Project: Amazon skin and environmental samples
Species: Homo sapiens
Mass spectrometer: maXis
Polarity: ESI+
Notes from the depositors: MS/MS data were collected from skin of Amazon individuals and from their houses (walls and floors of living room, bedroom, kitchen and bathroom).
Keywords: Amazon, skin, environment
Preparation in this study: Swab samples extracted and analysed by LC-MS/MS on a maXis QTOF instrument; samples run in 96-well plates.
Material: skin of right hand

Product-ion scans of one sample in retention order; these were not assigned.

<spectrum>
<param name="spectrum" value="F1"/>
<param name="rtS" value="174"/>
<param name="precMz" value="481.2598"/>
<mz>169.0493 221.1057 239.0909 267.0729 294.0716 376.1201 379.1605 412.9325 428.0441 428.2292 441.3114 471.8676 476.0355 481.2612</mz>
<int>4 4 4 4 4 4 7 4 5 4 4 5 4 100</int>
</spectrum>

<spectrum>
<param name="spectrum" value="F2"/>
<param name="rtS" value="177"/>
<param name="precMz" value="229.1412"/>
<mz>97.9986 121.0989 128.0856 141.9600 158.9748 166.0043 167.1846 175.1140 184.0866 229.1405</mz>
<int>27 14 32 24 22 13 30 22 23 100</int>
</spectrum>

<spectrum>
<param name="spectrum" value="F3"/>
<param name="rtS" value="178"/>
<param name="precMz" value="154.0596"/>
<mz>95.0524 95.0881 109.0615 111.0427 112.0169 121.0444 122.0520 127.0364 128.0023 135.1138 136.0583 141.0490 151.0345 154.0599</mz>
<int>6 6 4 6 5 8 5 14 5 5 5 9 8 100</int>
</spectrum>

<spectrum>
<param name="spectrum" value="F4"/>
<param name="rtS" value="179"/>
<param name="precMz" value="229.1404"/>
<mz>101.0568 103.0753 107.0795 108.0899 141.0684 149.1671 165.9428 167.0701 183.1384 187.1282 198.1309 207.0494 229.1389</mz>
<int>13 11 16 16 11 3 15 20 17 14 24 18 100</int>
</spectrum>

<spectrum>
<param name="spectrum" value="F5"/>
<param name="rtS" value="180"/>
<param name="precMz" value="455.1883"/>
<mz>168.0649 194.0802 239.0889 240.0882 254.1021 255.0537 263.0948 285.0697 357.1004 362.1183 367.1521 370.1599 405.0163 412.8477</mz>
<int>9 11 100 19 11 9 12 9 11 10 9 11 9 9</int>
</spectrum>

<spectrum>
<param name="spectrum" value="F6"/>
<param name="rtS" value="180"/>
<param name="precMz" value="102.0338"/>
<mz>79.0189 88.0263 91.0303</mz>
<int>100 82 91</int>
</spectrum>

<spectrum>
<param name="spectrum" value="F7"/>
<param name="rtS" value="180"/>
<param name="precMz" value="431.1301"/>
<mz>101.0568 117.0226 123.0489 158.0062 206.0579 217.1006 223.0563 239.0860 241.1526 253.0700 263.0819 268.1265 327.0738 369.1996</mz>
<int>19 18 18 20 19 20 19 100 20 22 19 26 18 19</int>
</spectrum>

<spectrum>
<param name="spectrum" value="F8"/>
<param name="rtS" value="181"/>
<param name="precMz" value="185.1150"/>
<mz>84.9591 97.9906 98.9712 110.1041 112.9911 127.0786 139.1130 143.9960 153.0601 163.0144 163.1190 167.1080 170.0552 185.1155</mz>
<int>24 25 23 28 27 28 24 42 35 37 46 26 25 100</int>
</spectrum>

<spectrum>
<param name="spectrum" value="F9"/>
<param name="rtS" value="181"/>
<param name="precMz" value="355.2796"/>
<mz>99.1156 186.9785 220.1046 233.1004 247.1685 270.0995 282.0967 309.1164 335.1661 335.1989 337.1752 353.1889 353.2576 355.2791</mz>
<int>17 19 18 20 19 19 20 24 18 19 28 22 18 100</int>
</spectrum>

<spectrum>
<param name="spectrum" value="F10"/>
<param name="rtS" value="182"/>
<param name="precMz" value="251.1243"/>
<mz>107.0877 135.1045 144.0305 148.0668 157.1078 163.0360 167.0355 189.1706 200.0410 206.1121 215.0607 233.1246 245.0789 251.1217</mz>
<int>37 35 56 41 42 43 41 45 54 43 36 48 38 100</int>
</spectrum>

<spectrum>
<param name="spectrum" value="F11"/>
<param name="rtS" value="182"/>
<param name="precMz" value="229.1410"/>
<mz>99.0463 111.0804 147.1176 159.1352 169.1309 183.0306 193.1202 201.0630 202.1073 211.0620 214.1200 225.0368 229.1419</mz>
<int>8 5 7 7 9 4 6 5 8 5 6 7 100</int>
</spectrum>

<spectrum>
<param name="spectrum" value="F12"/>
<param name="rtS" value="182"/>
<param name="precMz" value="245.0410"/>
<mz>86.0976 109.0261 113.0249 162.1133 172.0951 173.0993 174.0579 185.1072 186.1111 189.1377 191.1334 193.0788 210.0869 245.0377</mz>
<int>38 32 47 40 30 34 44 35 83 37 32 34 35 100</int>
</spectrum>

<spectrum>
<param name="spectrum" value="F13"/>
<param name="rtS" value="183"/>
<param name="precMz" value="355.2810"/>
<mz>153.0969 165.1089 181.0297 204.1332 235.2055 247.0716 266.0859 275.9003 279.1094 318.1965 324.0999 331.2196 343.1105 355.2827</mz>
<int>17 13 18 12 15 15 13 13 19 12 12 14 17 100</int>
</spectrum>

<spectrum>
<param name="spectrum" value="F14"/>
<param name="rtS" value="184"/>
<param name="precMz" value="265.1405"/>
<mz>113.1348 125.0972 134.9590 141.0920 149.0942 179.1755 180.1454 207.1065 221.9992 223.0995 236.0722 243.0942 249.1121 249.1513</mz>
<int>96 56 78 56 64 60 64 82 72 56 77 100 67 64</int>
</spectrum>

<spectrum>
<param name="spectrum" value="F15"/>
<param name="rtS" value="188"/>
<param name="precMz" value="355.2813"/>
<mz>133.0901 143.1015 179.1036 195.1022 212.0886 226.9645 227.1742 233.0696 263.1076 308.1804 309.1199 345.6969 353.2047 355.2812</mz>
<int>25 31 29 33 29 26 27 25 33 29 27 32 35 100</int>
</spectrum>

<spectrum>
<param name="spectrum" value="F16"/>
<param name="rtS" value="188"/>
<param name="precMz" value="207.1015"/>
<mz>98.9731 106.0390 133.0672 145.0224 149.0918 161.0517 164.9684 176.0817 180.0360 181.0110 191.0757 194.0967 196.0487 207.1039</mz>
<int>36 68 53 39 33 42 35 100 47 50 43 44 39 98</int>
</spectrum>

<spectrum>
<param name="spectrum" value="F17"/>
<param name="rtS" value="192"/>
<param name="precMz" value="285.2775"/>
<mz>89.0608 97.0993 111.1140 119.0875 143.1087 153.1304 183.1007 190.1206 215.1949 239.0936 243.2348 263.0819 267.2678 285.2781</mz>
<int>30 25 25 26 25 28 25 35 28 25 28 28 28 100</int>
</spectrum>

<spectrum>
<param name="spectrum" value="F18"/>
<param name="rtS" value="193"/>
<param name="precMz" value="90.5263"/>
<mz>79.0195 80.0160 88.0229</mz>
<int>37 34 100</int>
</spectrum>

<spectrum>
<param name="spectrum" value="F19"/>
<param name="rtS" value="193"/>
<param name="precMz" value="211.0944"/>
<mz>109.0656 125.9860 149.0360 154.0652 158.9999 162.0628 167.9927 168.9552 187.9885 188.1057 188.9775 193.1230 201.0433 211.0925</mz>
<int>21 38 20 23 22 20 21 20 20 31 25 24 20 100</int>
</spectrum>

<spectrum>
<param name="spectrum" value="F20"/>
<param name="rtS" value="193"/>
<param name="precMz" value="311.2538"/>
<mz>85.0673 97.1032 99.1176 145.0464 146.0562 151.0817 164.1142 172.0949 189.0913 209.1142 221.0642 231.1407 251.1634 311.2530</mz>
<int>24 22 20 21 24 21 25 42 22 29 22 25 26 100</int>
</spectrum>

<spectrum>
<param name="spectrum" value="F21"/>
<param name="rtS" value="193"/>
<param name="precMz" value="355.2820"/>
<mz>116.9817 151.1134 171.1276 181.0496 213.1119 221.1322 243.1531 279.0960 293.0429 294.1329 298.0945 336.1934 353.1653 355.2834</mz>
<int>22 22 28 21 18 17 19 17 20 22 18 19 17 100</int>
</spectrum>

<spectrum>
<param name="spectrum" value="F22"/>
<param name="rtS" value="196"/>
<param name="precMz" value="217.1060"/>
<mz>98.9731 143.0587 153.0870 154.9869 158.0846 167.0611 169.1256 174.1392 181.1232 183.1059 187.0627 194.9534 195.0505 217.1034</mz>
<int>19 24 21 19 23 40 22 19 18 26 24 24 28 100</int>
</spectrum>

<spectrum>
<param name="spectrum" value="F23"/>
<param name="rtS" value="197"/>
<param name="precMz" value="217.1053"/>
<mz>113.0988 139.1129 141.0895 158.9646 173.0809 176.9496 183.1193 195.8676 195.9595 199.0720 200.0943 201.1478 204.0905 217.1037</mz>
<int>19 28 21 19 19 24 17 18 17 24 22 26 28 100</int>
</spectrum>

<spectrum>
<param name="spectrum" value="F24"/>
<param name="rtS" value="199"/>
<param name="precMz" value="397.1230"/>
<mz>137.0572 158.0612 200.9531 209.0853 212.0915 214.9966 221.0523 223.1025 236.1547 239.1212 263.0238 285.1837 377.2293 397.1269</mz>
<int>21 17 24 17 20 20 19 23 20 17 17 22 17 100</int>
</spectrum>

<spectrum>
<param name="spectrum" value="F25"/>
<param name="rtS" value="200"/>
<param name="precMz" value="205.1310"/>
<mz>87.0517 101.0637 105.0729 112.0379 148.9705 149.0991 165.0527 172.0286 174.0554 176.0836 178.1259 181.0111 185.0968 192.0746</mz>
<int>68 100 82 85 71 61 87 65 58 52 52 54 62 49</int>
</spectrum>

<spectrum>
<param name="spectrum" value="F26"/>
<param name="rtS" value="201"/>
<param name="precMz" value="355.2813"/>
<mz>112.1178 171.0417 197.0213 220.1192 303.1613 305.1410 313.2053 315.3375 316.1429 335.1951 336.2004 338.1827 339.1156 355.2824</mz>
<int>15 14 15 15 14 14 14 14 15 16 15 16 15 100</int>
</spectrum>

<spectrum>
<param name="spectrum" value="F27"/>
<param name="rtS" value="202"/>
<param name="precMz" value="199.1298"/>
<mz>122.0321 123.1194 141.0518 153.1264 155.0686 156.1325 157.1003 169.0766 181.0511 181.0858 181.1206 199.1305</mz>
<int>38 48 45 38 34 10 46 51 56 36 22 100</int>
</spectrum>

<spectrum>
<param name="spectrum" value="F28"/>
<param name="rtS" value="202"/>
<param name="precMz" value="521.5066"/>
<mz>102.0584 119.0506 139.0731 185.0939 213.0131 274.1595 286.9321 297.2368 312.1753 400.3803 455.5231 498.4832 507.5008 510.0067</mz>
<int>64 62 58 64 69 66 75 59 66 79 62 61 100 74</int>
</spectrum>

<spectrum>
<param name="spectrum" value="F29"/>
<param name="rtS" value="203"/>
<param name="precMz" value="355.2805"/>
<mz>130.0866 140.0430 189.1267 215.0927 240.0473 277.1730 280.1498 295.1052 301.0499 309.0428 318.1786 331.2213 349.0128 355.2800</mz>
<int>16 16 21 16 14 16 19 16 16 17 33 14 15 100</int>
</spectrum>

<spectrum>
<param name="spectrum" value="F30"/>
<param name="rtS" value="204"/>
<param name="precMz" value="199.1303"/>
<mz>102.0905 109.0676 121.0633 139.0449 144.9792 153.0895 157.0554 176.9761 180.1426 188.1274 199.1326</mz>
<int>38 51 47 55 46 53 11 46 47 70 100</int>
</spectrum>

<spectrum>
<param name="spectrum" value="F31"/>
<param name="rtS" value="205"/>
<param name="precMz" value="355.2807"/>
<mz>128.1079 134.9612 199.1281 209.1168 253.1140 253.2849 288.1152 295.0624 298.1697 303.0366 322.1806 331.2127 338.1972 355.2787</mz>
<int>18 18 20 33 21 18 17 17 18 17 24 24 18 100</int>
</spectrum>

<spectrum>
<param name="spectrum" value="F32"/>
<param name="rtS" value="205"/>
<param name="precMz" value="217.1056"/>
<mz>97.0639 123.0797 129.0525 136.9524 139.1133 155.0661 155.1057 158.0783 186.9349 189.1158 193.0096 200.9586 207.0663 211.2034</mz>
<int>41 39 39 40 59 63 41 100 36 47 52 54 40 37</int>
</spectrum>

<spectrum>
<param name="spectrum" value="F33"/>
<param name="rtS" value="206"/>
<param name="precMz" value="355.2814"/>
<mz>125.0637 125.1015 181.0831 223.0845 228.1219 247.0777 290.1671 292.1414 293.0732 297.2469 311.0345 353.1873 353.2286 355.2803</mz>
<int>14 15 11 12 12 12 11 11 11 13 16 11 12 100</int>
</spectrum>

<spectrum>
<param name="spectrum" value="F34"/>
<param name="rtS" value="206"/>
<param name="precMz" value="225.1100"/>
<mz>115.9646 125.0926 139.0214 155.0710 158.0835 166.0629 176.9813 187.0083 187.0926 191.1387 195.0199 207.1395 210.0838 225.1091</mz>
<int>43 60 46 47 52 43 48 44 48 56 61 48 52 100</int>
</spectrum>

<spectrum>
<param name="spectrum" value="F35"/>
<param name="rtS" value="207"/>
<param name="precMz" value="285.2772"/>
<mz>101.0626 103.0751 113.0649 138.1017 191.1552 205.1312 224.9680 232.0511 243.0722 245.0444 260.0688 265.2562 270.1744 285.2757</mz>
<int>35 35 42 45 34 39 41 52 42 41 54 40 35 100</int>
</spectrum>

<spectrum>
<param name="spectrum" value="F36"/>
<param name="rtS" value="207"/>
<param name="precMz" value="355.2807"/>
<mz>101.0626 131.1477 156.1373 162.0018 170.0809 171.1066 197.0742 240.1335 248.0943 313.3106 331.0656 332.2169 336.2513 355.2826</mz>
<int>15 19 18 17 19 16 18 16 20 16 19 18 21 100</int>
</spectrum>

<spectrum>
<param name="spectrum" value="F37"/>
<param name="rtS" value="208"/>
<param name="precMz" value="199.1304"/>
<mz>84.9608 93.0710 101.0626 128.9847 130.0753 136.0790 155.0141 155.1095 157.1227 158.9547 159.9688 174.9744 175.9804 199.1303</mz>
<int>10 10 17 8 8 7 11 14 10 10 8 9 8 100</int>
</spectrum>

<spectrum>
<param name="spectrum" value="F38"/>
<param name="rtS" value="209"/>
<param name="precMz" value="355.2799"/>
<mz>85.0653 111.0510 158.0860 172.0884 195.0977 199.1308 223.0518 241.9948 244.1055 263.0719 315.1326 336.1857 346.1551 355.2801</mz>
<int>20 16 24 23 16 16 16 25 19 21 18 20 19 100</int>
</spectrum>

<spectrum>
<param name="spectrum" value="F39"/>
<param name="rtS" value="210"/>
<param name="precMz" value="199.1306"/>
<mz>115.9560 138.0223 156.1399 158.9821 165.1266 170.9740 175.9698 181.0831 183.1498 199.1292</mz>
<int>15 18 15 14 9 11 12 12 18 100</int>
</spectrum>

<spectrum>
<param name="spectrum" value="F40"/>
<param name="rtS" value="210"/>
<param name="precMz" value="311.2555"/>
<mz>85.1038 101.0606 115.9581 130.1569 131.0885 160.1298 189.1048 202.1015 235.2236 236.1361 246.1972 255.1677 303.2027 311.2559</mz>
<int>22 26 19 20 27 25 21 19 24 21 22 20 20 100</int>
</spectrum>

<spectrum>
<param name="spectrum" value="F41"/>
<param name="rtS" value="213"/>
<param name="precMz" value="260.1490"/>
<mz>95.0880 99.0779 101.0591 129.0954 161.0948 175.1112 186.1117 187.1144 207.1064 219.0056 225.1411 227.1081 227.1651 243.2366</mz>
<int>71 52 52 83 53 61 100 94 60 51 47 45 48 78</int>
</spectrum>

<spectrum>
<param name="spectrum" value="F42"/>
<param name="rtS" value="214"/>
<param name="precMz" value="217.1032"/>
<mz>97.0658 107.0876 109.1153 111.0426 134.1010 139.1105 155.0660 158.0823 172.0956 173.0795 174.0709 183.1004 199.1561 217.1044</mz>
<int>42 48 44 42 42 50 53 100 57 54 41 99 47 78</int>
</spectrum>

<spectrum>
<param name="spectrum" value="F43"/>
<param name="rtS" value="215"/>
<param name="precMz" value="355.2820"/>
<mz>139.0472 148.0811 179.1514 193.1394 202.1129 211.0936 256.9173 260.1362 313.1805 321.3069 329.7864 332.1626 353.3044 355.2789</mz>
<int>30 32 44 32 38 36 33 29 41 30 36 32 29 100</int>
</spectrum>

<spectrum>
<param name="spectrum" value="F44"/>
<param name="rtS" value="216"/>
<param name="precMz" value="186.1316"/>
<mz>87.0608 99.0609 110.0727 119.9720 123.1149 127.0973 143.9970 153.0599 158.0110 163.1161 165.0653 167.1047 178.0302 186.1310</mz>
<int>29 30 32 35 34 32 32 33 32 63 40 30 34 100</int>
</spectrum>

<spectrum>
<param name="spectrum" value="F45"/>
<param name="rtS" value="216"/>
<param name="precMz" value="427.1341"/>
<mz>172.0936 189.0528 229.0747 235.1626 250.1559 254.0986 276.0851 298.1799 309.1336 315.0232 320.1746 384.2169 392.0934 427.1315</mz>
<int>32 26 28 34 34 25 30 33 27 27 24 28 25 100</int>
</spectrum>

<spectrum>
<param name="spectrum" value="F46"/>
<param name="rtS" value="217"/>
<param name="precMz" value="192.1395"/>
<mz>82.0272 99.0818 109.9267 119.0483 139.9794 149.9713 150.9704 167.9773 168.9446 169.9798 180.0732 180.0972 189.1376 192.1420</mz>
<int>33 42 31 36 33 100 36 74 39 40 43 38 42 57</int>
</spectrum>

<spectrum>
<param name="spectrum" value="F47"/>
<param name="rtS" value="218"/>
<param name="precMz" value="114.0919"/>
<mz>96.0792 114.0917</mz>
<int>11 100</int>
</spectrum>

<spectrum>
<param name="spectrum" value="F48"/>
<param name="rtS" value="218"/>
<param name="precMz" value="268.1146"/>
<mz>94.9833 95.0887 107.0896 110.0163 131.0839 137.0943 165.1288 172.0884 186.1163 208.0544 215.0430 227.0990 249.1506 268.1139</mz>
<int>75 94 98 83 64 100 69 69 77 76 71 69 66 85</int>
</spectrum>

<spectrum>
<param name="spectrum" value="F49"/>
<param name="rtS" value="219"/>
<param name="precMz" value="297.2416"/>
<mz>123.1259 124.1273 161.0972 168.1059 179.1460 191.0343 210.1501 216.1113 218.0269 247.0776 255.2280 257.2486 275.2565 297.2388</mz>
<int>66 43 63 52 51 51 66 46 43 50 42 74 69 100</int>
</spectrum>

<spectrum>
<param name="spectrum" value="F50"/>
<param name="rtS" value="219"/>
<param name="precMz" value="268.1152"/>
<mz>97.1011 101.0606 141.0894 151.1475 172.0930 173.0992 175.1059 186.1121 187.1116 191.1387 194.0743 209.1096 227.0931 249.1433</mz>
<int>92 73 68 72 85 100 69 88 79 69 71 68 95 71</int>
</spectrum>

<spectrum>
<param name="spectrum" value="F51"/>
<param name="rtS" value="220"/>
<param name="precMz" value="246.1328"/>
<mz>99.0482 100.0738 119.0418 148.0376 172.0936 181.0857 185.9197 186.0335 186.1165 187.1170 194.9422 196.9356 205.0230 213.0478</mz>
<int>25 30 29 29 100 25 33 27 35 31 33 44 32 28</int>
</spectrum>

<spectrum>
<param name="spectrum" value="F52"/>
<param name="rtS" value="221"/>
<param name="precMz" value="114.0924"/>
<mz>81.0077 102.0082 114.0913</mz>
<int>18 20 100</int>
</spectrum>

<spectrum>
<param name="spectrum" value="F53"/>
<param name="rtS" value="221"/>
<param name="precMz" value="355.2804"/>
<mz>135.0790 188.0891 193.1449 254.2063 278.0905 285.0928 289.1858 296.0895 304.1346 306.0931 311.1447 321.1216 339.1241 355.2819</mz>
<int>19 20 20 18 17 22 17 20 17 20 17 23 21 100</int>
</spectrum>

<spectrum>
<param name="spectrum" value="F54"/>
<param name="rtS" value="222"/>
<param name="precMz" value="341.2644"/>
<mz>95.0453 101.0606 121.0676 175.1111 187.1197 193.1255 206.1147 249.0753 259.1655 299.0662 305.1755 311.1292 320.0287 341.2644</mz>
<int>20 28 30 26 24 33 25 21 24 20 21 23 22 100</int>
</spectrum>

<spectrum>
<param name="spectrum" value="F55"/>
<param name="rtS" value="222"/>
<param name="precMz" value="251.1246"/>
<mz>82.0272 98.9889 117.0525 175.1059 196.9904 197.1328 207.0148 209.1369 210.9058 214.0006 220.0798 227.0631 227.0931 251.1245</mz>
<int>31 60 33 40 29 40 26 27 37 37 45 33 28 100</int>
</spectrum>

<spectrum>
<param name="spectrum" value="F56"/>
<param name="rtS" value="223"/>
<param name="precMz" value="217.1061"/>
<mz>100.0499 102.0583 107.0876 111.0447 134.0780 158.1535 171.1118 174.0919 190.8667 194.0023 199.1252 217.1042</mz>
<int>18 24 22 18 16 17 16 14 7 19 15 100</int>
</spectrum>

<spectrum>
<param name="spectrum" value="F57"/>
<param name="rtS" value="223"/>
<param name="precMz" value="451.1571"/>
<mz>109.1028 145.0486 180.0812 207.0948 243.1590 252.1470 254.0985 265.1558 305.0054 339.0861 373.0260 420.1460 442.7318 451.1523</mz>
<int>31 28 29 25 39 24 26 27 31 30 28 26 31 100</int>
</spectrum>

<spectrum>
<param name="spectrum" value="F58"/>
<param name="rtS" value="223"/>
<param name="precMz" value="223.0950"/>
<mz>123.0576 135.0489 144.0185 154.9720 160.0568 163.0765 165.1266 180.9440 192.0741 201.0910 203.0381 205.0800 207.0205 223.0965</mz>
<int>43 38 32 33 45 37 37 29 33 43 34 38 42 100</int>
</spectrum>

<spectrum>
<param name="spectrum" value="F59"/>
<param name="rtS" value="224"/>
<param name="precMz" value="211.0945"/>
<mz>106.0758 109.0655 125.0593 125.1015 125.9836 130.0860 154.9943 155.0363 159.9009 174.0788 184.1214 192.1488 193.1228 196.1348</mz>
<int>59 59 67 75 58 77 68 71 66 96 70 73 53 100</int>
</spectrum>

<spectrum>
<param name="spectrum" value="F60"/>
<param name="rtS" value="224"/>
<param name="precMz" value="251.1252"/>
<mz>86.0952 93.0672 95.0880 158.0235 161.0947 179.0051 179.0742 194.0993 201.0684 202.1100 205.0914 221.1024 235.1351 251.1245</mz>
<int>44 41 60 59 35 41 54 41 46 44 58 48 35 100</int>
</spectrum>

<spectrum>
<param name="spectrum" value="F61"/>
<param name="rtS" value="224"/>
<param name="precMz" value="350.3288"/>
<mz>131.0839 133.0854 137.0943 141.0163 151.0961 176.0199 183.0951 202.1128 231.0830 268.0839 291.0042 307.9079 330.0897 339.1411</mz>
<int>100 91 64 68 80 90 74 87 78 93 68 70 77 100</int>
</spectrum>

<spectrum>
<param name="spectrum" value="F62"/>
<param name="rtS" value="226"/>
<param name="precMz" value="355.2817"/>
<mz>97.0640 150.0620 161.0949 220.1046 223.0342 239.1582 243.0229 247.0842 253.0605 261.1057 311.1506 313.0718 327.1182 355.2775</mz>
<int>25 24 24 28 24 28 33 34 26 27 28 35 31 100</int>
</spectrum>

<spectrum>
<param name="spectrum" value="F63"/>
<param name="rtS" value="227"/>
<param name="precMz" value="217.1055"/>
<mz>84.0435 90.9108 101.0588 124.0256 154.9920 158.0845 159.0977 164.1294 173.0811 183.0926 192.0636</mz>
<int>95 46 95 21 40 100 81 10 70 65 70</int>
</spectrum>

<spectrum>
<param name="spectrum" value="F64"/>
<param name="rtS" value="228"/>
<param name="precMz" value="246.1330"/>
<mz>101.0628 153.0872 162.9600 172.0957 186.1098 186.1586 189.0941 205.0547 205.0831 211.0939 211.1661 217.0714 219.1059 230.1264</mz>
<int>67 55 42 100 34 60 64 50 55 53 44 42 44 50</int>
</spectrum>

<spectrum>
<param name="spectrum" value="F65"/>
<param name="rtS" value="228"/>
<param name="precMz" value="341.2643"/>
<mz>115.0652 133.0854 143.1088 163.0766 229.0840 231.0665 237.0141 240.9911 260.0756 269.0807 283.0861 320.1360 339.1965 341.2685</mz>
<int>58 56 51 59 58 100 63 58 59 46 58 52 52 53</int>
</spectrum>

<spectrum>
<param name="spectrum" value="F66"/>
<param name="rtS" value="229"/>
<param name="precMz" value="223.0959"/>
<mz>137.0595 137.1177 164.8918 177.0556 177.1032 178.0543 183.0146 190.0603 191.0673 193.0843 196.0988 209.1458 213.0974 223.0993</mz>
<int>36 57 52 56 55 53 63 43 54 50 44 36 50 100</int>
</spectrum>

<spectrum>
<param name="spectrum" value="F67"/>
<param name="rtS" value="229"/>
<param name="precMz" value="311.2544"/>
<mz>131.1068 157.1253 158.9472 167.1152 207.1037 211.1718 253.1237 254.9394 259.0858 276.2043 285.1804 306.6920 309.2108 311.2520</mz>
<int>31 33 44 42 36 33 40 30 38 35 36 34 37 100</int>
</spectrum>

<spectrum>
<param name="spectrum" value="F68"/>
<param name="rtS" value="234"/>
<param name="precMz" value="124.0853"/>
<mz>90.0202 91.0289 124.0890</mz>
<int>42 73 100</int>
</spectrum>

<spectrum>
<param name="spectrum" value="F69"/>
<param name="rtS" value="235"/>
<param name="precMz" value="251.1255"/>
<mz>81.0722 149.0894 154.9351 163.1072 170.9119 180.0015 209.0682 247.0777 251.1258</mz>
<int>81 43 14 43 67 40 43 46 100</int>
</spectrum>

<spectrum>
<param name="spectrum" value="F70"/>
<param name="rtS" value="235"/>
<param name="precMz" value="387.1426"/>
<mz>162.0654 171.1043 216.0708 233.1248 251.0689 267.0631 283.1061 286.0843 307.0822 310.1206 323.1380 358.1607 369.0211 385.2896</mz>
<int>50 48 50 49 43 44 47 44 48 48 51 72 63 100</int>
</spectrum>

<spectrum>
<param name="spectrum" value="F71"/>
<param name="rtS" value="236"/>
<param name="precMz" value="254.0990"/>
<mz>99.1117 151.0988 164.0786 172.0959 177.1324 181.0405 195.1063 202.1244 216.0942 219.1030 254.1008</mz>
<int>24 23 26 100 36 28 22 22 28 21 36</int>
</spectrum>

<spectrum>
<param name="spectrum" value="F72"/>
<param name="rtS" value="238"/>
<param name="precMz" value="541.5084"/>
<mz>79.0603 81.0328 91.0542 95.0504 97.0657 151.0759 157.1010 167.1087 185.1887 212.0538 271.1624 292.8420 341.1983 380.7414</mz>
<int>62 99 87 63 76 88 100 59 66 62 71 62 59 71</int>
</spectrum>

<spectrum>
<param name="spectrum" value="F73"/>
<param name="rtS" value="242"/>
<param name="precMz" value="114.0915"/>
<mz>114.0919 114.1541</mz>
<int>100 12</int>
</spectrum>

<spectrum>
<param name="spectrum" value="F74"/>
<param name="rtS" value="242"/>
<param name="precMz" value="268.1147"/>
<mz>95.0862 107.0486 123.0776 154.0677 163.0818 165.0578 165.1319 168.0751 172.0938 180.0748 209.1227 214.0997 231.1830 250.1530</mz>
<int>66 66 83 66 82 61 67 69 76 76 88 78 100 73</int>
</spectrum>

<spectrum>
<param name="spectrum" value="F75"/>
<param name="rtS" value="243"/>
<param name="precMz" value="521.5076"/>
<mz>132.0921 137.0969 166.1042 199.1480 209.1257 219.1354 240.1401 247.1312 328.7155 330.9541 354.7040 396.7491 508.3072 513.9343</mz>
<int>70 65 68 100 71 67 65 67 79 79 69 70 73 68</int>
</spectrum>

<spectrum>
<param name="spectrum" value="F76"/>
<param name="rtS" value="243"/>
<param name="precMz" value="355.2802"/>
<mz>95.0862 173.1570 187.0820 255.0633 263.1498 265.1174 294.0990 295.0168 295.0544 296.1926 309.9596 325.0816 325.1067 355.2817</mz>
<int>21 34 24 21 27 26 25 22 14 18 19 15 18 100</int>
</spectrum>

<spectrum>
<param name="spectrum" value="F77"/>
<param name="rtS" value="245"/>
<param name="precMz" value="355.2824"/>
<mz>123.1173 169.0509 182.1551 187.1092 211.8427 217.0890 251.1005 274.0578 299.0118 312.0948 333.2619 337.2186 339.1124 355.2805</mz>
<int>17 13 20 15 18 17 18 20 15 16 14 21 18 100</int>
</spectrum>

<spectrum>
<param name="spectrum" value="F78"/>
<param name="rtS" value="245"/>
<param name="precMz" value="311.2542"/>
<mz>131.0933 145.0968 166.0837 174.9589 189.1188 200.1059 207.1353 271.0416 279.1230 283.1965 287.0840 293.1724 305.0407 311.2568</mz>
<int>39 44 39 59 36 49 39 37 46 27 20 34 22 100</int>
</spectrum>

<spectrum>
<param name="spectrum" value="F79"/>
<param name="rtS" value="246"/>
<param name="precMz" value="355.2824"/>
<mz>114.0885 221.0939 225.1295 227.1445 242.1344 248.9221 282.9992 287.1311 301.0056 303.1894 313.1353 353.2332 355.2787</mz>
<int>54 45 33 39 35 58 40 60 73 39 38 29 100</int>
</spectrum>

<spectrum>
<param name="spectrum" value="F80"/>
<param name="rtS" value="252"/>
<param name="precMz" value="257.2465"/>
<mz>95.0494 95.0881 115.0801 128.0631 198.1476 198.9124 201.1787 209.1803 212.1900 215.1921 228.0501 240.1924</mz>
<int>77 88 100 56 88 60 58 67 54 17 45 50</int>
</spectrum>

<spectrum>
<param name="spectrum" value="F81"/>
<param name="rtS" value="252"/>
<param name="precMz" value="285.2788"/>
<mz>101.0568 103.0773 109.0989 133.0650 195.0674 203.1857 215.2008 225.2219 227.0575 227.0874 267.1249 268.1461 269.1823 285.2803</mz>
<int>5 13 46 16 18 18 20 22 26 25 28 28 18 100</int>
</spectrum>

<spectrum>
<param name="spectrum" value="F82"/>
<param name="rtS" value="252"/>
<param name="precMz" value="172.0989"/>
<mz>87.0387 99.0543 126.0954 129.9440 150.0133 172.0991</mz>
<int>82 83 60 100 71 58</int>
</spectrum>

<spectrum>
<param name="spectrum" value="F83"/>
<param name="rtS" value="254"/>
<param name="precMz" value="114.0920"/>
<mz>94.2795 114.0919</mz>
<int>4 100</int>
</spectrum>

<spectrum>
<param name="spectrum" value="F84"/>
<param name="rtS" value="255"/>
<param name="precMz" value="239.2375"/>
<mz>81.0722 95.0842 105.0322 123.0779 158.9497 172.0964 205.1229 221.1972</mz>
<int>100 59 69 72 19 84 84 80</int>
</spectrum>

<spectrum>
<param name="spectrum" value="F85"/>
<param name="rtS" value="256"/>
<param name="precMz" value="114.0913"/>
<mz>113.6811 114.0923 114.2456</mz>
<int>21 100 10</int>
</spectrum>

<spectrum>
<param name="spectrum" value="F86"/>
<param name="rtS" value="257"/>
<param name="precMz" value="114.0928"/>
<mz>95.5035 96.6884 114.0913</mz>
<int>42 27 100</int>
</spectrum>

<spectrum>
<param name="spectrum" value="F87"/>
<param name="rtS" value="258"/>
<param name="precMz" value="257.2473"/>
<mz>113.0587 117.0871 125.0928 127.0706 143.1040 153.1314 163.1529 181.1561 197.0940 197.1219 198.1504 239.1551 241.1268 257.2433</mz>
<int>28 28 40 44 25 30 36 42 30 37 32 40 13 100</int>
</spectrum>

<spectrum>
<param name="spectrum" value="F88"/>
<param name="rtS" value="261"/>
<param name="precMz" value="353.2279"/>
<mz>137.1364 205.9895 308.1004 315.1720 333.1857 351.2230 353.2259</mz>
<int>22 17 12 29 26 23 100</int>
</spectrum>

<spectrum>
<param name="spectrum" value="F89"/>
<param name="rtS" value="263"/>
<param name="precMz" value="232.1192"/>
<mz>87.0443 95.0881 172.0957 191.0923 198.0637</mz>
<int>36 41 100 46 43</int>
</spectrum>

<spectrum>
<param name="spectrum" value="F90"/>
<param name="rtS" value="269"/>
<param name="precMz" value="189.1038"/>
<mz>119.0485 130.0823 131.0910 148.1007 149.9646</mz>
<int>15 46 58 65 100</int>
</spectrum>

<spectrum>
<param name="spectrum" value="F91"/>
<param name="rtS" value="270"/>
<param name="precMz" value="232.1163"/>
<mz>145.0105 159.1203 172.0979 172.1304 173.0959 202.1047 213.1758</mz>
<int>18 20 100 22 25 27 22</int>
</spectrum>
